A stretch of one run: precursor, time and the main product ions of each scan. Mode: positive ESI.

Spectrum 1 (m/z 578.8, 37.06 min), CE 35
287.1 / 7.87
433.0 / 100.00

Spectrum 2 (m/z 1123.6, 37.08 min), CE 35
994.6 / 10.02
995.7 / 5.19
1065.6 / 100.00
1066.6 / 65.67
1067.6 / 22.06
1095.7 / 4.75
1105.7 / 30.52
1106.7 / 15.55
1107.7 / 5.46

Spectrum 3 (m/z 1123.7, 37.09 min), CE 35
994.5 / 6.76
995.5 / 4.69
1065.6 / 100.00
1066.7 / 63.23
1067.8 / 18.48
1095.7 / 4.27
1105.6 / 20.89
1106.7 / 14.34
1107.7 / 5.86

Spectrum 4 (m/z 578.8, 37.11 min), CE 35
287.2 / 6.13
433.0 / 100.00

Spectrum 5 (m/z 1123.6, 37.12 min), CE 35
994.6 / 7.81
995.7 / 5.00
1065.6 / 100.00
1066.6 / 56.69
1067.7 / 17.31
1105.7 / 23.75
1106.6 / 14.14
1107.7 / 5.33

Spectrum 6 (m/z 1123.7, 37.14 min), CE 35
994.6 / 7.25
995.6 / 4.39
1065.6 / 100.00
1066.6 / 60.06
1067.7 / 18.46
1105.7 / 21.66
1106.6 / 14.22
1107.6 / 5.28

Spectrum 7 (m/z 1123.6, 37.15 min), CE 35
994.5 / 8.02
1037.7 / 4.45
1065.6 / 100.00
1066.6 / 58.35
1067.7 / 19.52
1105.6 / 25.10
1106.7 / 14.00
1107.7 / 5.18

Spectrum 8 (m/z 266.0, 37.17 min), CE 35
249.0 / 100.00

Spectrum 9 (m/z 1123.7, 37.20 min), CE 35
994.6 / 8.22
995.6 / 4.65
1037.7 / 4.11
1065.6 / 100.00
1066.6 / 63.09
1067.7 / 20.70
1105.7 / 24.35
1106.7 / 18.59
1107.8 / 5.34

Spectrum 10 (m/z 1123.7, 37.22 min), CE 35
994.5 / 6.41
1065.6 / 100.00
1066.6 / 58.15
1067.6 / 18.12
1105.6 / 22.13
1106.7 / 13.51
1107.7 / 5.88

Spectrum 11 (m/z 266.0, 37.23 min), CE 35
249.0 / 100.00

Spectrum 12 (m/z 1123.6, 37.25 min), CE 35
994.6 / 6.32
995.6 / 5.11
1065.6 / 100.00
1066.6 / 65.92
1067.6 / 18.13
1105.6 / 23.11
1106.7 / 14.33
1107.6 / 4.94

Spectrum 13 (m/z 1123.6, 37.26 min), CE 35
994.6 / 7.06
995.6 / 4.42
1065.6 / 100.00
1066.6 / 58.69
1067.6 / 17.53
1105.6 / 21.26
1106.6 / 15.36
1107.8 / 6.43

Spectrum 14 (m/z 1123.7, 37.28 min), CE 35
994.6 / 8.11
995.6 / 4.65
1065.6 / 100.00
1066.6 / 61.38
1067.7 / 20.76
1105.6 / 23.50
1106.6 / 13.99
1107.7 / 4.52

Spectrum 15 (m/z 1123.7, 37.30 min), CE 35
994.6 / 7.97
995.6 / 4.57
1065.6 / 100.00
1066.7 / 57.03
1067.6 / 20.64
1105.7 / 21.61
1106.7 / 15.15
1107.7 / 5.37

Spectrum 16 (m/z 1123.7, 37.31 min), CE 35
994.6 / 7.71
995.6 / 4.07
1065.6 / 100.00
1066.6 / 62.50
1067.6 / 20.81
1105.6 / 22.44
1106.6 / 15.43
1107.7 / 4.65

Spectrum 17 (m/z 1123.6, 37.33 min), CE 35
994.6 / 7.17
995.6 / 4.81
1065.6 / 100.00
1066.6 / 68.60
1067.7 / 19.08
1105.6 / 24.34
1106.7 / 16.19
1107.7 / 4.85

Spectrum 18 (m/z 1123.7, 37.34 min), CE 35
994.5 / 6.64
1037.7 / 4.79
1065.6 / 100.00
1066.7 / 63.23
1067.6 / 21.78
1105.7 / 24.78
1106.8 / 14.97
1107.7 / 4.50

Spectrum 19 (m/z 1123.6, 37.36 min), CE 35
994.6 / 6.50
1065.6 / 100.00
1066.7 / 62.99
1067.8 / 17.92
1105.6 / 23.07
1106.7 / 15.60
1107.7 / 5.62

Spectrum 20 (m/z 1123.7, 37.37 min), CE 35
994.6 / 6.74
995.5 / 4.90
1065.6 / 100.00
1066.7 / 58.79
1067.7 / 19.38
1095.6 / 4.42
1105.7 / 24.01
1106.7 / 15.62
1107.8 / 6.12

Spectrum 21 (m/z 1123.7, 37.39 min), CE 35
994.7 / 8.87
1065.6 / 100.00
1066.7 / 59.23
1067.7 / 20.28
1105.7 / 22.55
1106.7 / 14.73
1107.8 / 4.81

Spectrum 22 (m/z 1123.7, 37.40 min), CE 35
994.6 / 6.67
995.5 / 5.31
1065.6 / 100.00
1066.6 / 56.15
1067.6 / 15.11
1105.6 / 23.82
1106.7 / 13.17
1107.7 / 5.32

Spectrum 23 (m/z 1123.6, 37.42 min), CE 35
994.6 / 7.25
995.5 / 4.11
1065.6 / 100.00
1066.6 / 60.16
1067.7 / 18.92
1105.7 / 21.44
1106.7 / 15.22
1107.8 / 4.75

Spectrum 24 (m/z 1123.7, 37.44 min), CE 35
994.6 / 8.36
1065.6 / 100.00
1066.6 / 66.70
1067.6 / 19.29
1105.6 / 24.40
1106.6 / 15.95
1107.7 / 6.30

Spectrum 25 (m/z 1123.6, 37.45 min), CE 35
994.6 / 6.09
1065.6 / 100.00
1066.7 / 57.62
1067.6 / 16.88
1105.7 / 21.63
1106.6 / 13.93
1107.8 / 5.23

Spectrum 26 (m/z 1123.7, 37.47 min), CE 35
994.6 / 7.36
1037.6 / 4.47
1065.6 / 100.00
1066.6 / 59.91
1067.6 / 20.36
1105.6 / 25.66
1106.7 / 14.89
1107.7 / 5.27

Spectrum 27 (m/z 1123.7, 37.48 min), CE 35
994.6 / 6.54
995.6 / 4.33
1065.6 / 100.00
1066.6 / 59.86
1067.6 / 18.35
1105.6 / 23.18
1106.6 / 14.98
1107.7 / 4.10

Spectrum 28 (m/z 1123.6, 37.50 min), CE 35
994.6 / 8.18
1037.6 / 5.22
1065.6 / 100.00
1066.6 / 62.55
1067.7 / 20.87
1105.6 / 29.83
1106.7 / 16.59
1107.7 / 4.81

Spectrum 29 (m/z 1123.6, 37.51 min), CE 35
994.5 / 7.17
995.6 / 5.78
1065.7 / 100.00
1066.7 / 62.40
1067.6 / 19.38
1105.7 / 18.91
1106.7 / 16.17

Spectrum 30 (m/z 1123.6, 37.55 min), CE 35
994.6 / 6.99
1065.6 / 100.00
1066.6 / 56.79
1067.7 / 20.72
1105.7 / 25.51
1106.7 / 16.02
1107.8 / 4.52

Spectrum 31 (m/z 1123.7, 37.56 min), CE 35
994.7 / 5.84
995.6 / 4.19
1065.6 / 100.00
1066.7 / 62.70
1067.7 / 18.32
1105.7 / 25.51
1106.7 / 15.48
1107.6 / 5.39

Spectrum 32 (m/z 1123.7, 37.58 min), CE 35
994.6 / 7.07
1037.7 / 4.38
1065.6 / 100.00
1066.6 / 62.79
1067.6 / 21.50
1105.7 / 25.22
1106.7 / 15.23
1107.8 / 4.66

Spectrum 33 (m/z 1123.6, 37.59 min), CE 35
994.6 / 6.41
995.6 / 4.30
1065.6 / 100.00
1066.6 / 64.94
1067.7 / 17.96
1095.7 / 4.17
1105.7 / 24.91
1106.7 / 16.54
1107.6 / 4.96

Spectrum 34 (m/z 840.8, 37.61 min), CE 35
287.1 / 100.00
433.1 / 94.53
695.0 / 4.93

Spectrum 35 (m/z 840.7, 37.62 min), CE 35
287.1 / 100.00
433.0 / 86.82
695.1 / 4.09

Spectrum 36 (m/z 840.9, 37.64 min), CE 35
287.1 / 100.00
433.1 / 90.48

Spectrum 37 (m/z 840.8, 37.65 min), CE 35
287.1 / 100.00
433.0 / 97.51

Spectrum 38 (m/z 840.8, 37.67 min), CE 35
287.1 / 100.00
433.0 / 94.53

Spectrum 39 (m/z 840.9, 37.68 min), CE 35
287.1 / 100.00
433.0 / 93.02
695.1 / 4.10

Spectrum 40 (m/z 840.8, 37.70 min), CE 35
287.1 / 100.00
433.0 / 91.80
695.1 / 4.48

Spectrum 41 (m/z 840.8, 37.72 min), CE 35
287.1 / 100.00
433.0 / 96.63

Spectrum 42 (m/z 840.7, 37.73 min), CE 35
287.1 / 100.00
433.1 / 86.52
695.0 / 5.11

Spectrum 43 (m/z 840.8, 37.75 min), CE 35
287.1 / 100.00
433.1 / 96.44
695.1 / 5.12

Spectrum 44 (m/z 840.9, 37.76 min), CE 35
287.1 / 100.00
433.0 / 91.26
695.1 / 4.11

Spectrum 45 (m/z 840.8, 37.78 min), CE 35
287.1 / 100.00
433.0 / 96.29
695.0 / 5.04

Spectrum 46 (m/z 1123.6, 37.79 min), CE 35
994.6 / 7.50
995.6 / 5.05
1065.6 / 100.00
1066.6 / 55.27
1067.7 / 16.35
1105.7 / 22.80
1106.7 / 14.23
1107.8 / 4.44

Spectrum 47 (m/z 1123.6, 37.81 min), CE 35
994.5 / 6.05
995.5 / 5.55
1065.6 / 100.00
1066.6 / 64.21
1067.7 / 18.82
1105.6 / 24.39
1106.6 / 13.60
1107.7 / 5.47

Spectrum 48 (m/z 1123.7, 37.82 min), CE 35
994.6 / 7.54
995.6 / 4.03
1065.6 / 100.00
1066.6 / 64.06
1067.6 / 21.68
1095.5 / 4.52
1105.6 / 23.80
1106.6 / 16.48
1107.7 / 5.59

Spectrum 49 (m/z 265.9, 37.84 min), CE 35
249.0 / 100.00

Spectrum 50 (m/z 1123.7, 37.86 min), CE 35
994.6 / 7.11
1065.6 / 100.00
1066.7 / 61.96
1067.6 / 17.92
1105.6 / 20.89
1106.7 / 14.00
1107.8 / 4.29

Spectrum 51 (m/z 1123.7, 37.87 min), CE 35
994.6 / 7.23
995.6 / 5.49
1065.7 / 100.00
1066.6 / 54.98
1067.7 / 18.16
1105.7 / 22.06
1106.7 / 13.65
1107.8 / 4.21

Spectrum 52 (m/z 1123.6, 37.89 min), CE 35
994.6 / 7.35
1065.7 / 100.00
1066.6 / 57.71
1067.6 / 17.82
1105.6 / 21.33
1106.6 / 15.54
1107.7 / 4.36

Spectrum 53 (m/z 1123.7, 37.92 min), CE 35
994.5 / 7.12
1065.7 / 100.00
1066.7 / 59.96
1067.6 / 17.53
1105.7 / 22.11
1106.6 / 14.61
1107.7 / 5.62

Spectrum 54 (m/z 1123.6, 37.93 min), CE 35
994.6 / 6.92
1065.6 / 100.00
1066.6 / 59.33
1067.6 / 18.13
1095.7 / 4.49
1105.7 / 22.09
1106.6 / 13.94
1107.7 / 6.17

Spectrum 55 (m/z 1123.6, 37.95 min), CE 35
994.6 / 6.54
1037.6 / 4.12
1065.6 / 100.00
1066.6 / 67.29
1067.7 / 20.40
1105.7 / 22.78
1106.6 / 14.77
1107.6 / 4.01

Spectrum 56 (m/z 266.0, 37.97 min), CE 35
249.1 / 100.00

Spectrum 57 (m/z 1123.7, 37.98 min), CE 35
994.7 / 6.84
995.7 / 4.69
1065.6 / 100.00
1066.6 / 55.32
1067.7 / 17.90
1105.6 / 21.84
1106.6 / 15.25
1107.7 / 4.67

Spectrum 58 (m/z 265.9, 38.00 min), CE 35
249.1 / 100.00

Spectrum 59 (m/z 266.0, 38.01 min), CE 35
249.1 / 100.00

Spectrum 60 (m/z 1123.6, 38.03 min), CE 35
994.6 / 7.45
1065.6 / 100.00
1066.6 / 56.45
1067.6 / 17.15
1105.6 / 21.24
1106.6 / 15.19
1107.6 / 4.80

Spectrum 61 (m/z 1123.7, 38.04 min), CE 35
994.6 / 7.60
995.7 / 4.13
1037.7 / 4.03
1065.6 / 100.00
1066.6 / 62.01
1067.7 / 21.67
1105.7 / 24.45
1106.7 / 15.37
1107.8 / 4.71

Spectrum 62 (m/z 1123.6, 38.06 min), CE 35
994.5 / 6.70
995.6 / 5.59
1065.6 / 100.00
1066.7 / 62.45
1067.6 / 18.55
1095.6 / 4.69
1105.6 / 24.61
1106.7 / 14.31
1107.7 / 4.67

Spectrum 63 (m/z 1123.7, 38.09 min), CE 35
994.5 / 6.25
995.6 / 5.39
1065.6 / 100.00
1066.6 / 62.30
1067.6 / 18.92
1105.6 / 25.83
1106.7 / 14.09
1107.7 / 6.02

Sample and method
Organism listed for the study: Lotus japonicus
Acquired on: LTQ-FT (Thermo Fisher Scientific)
Run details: organism: Lotus japonicus; tissue: leaf; ecotype: B-129
Dataset: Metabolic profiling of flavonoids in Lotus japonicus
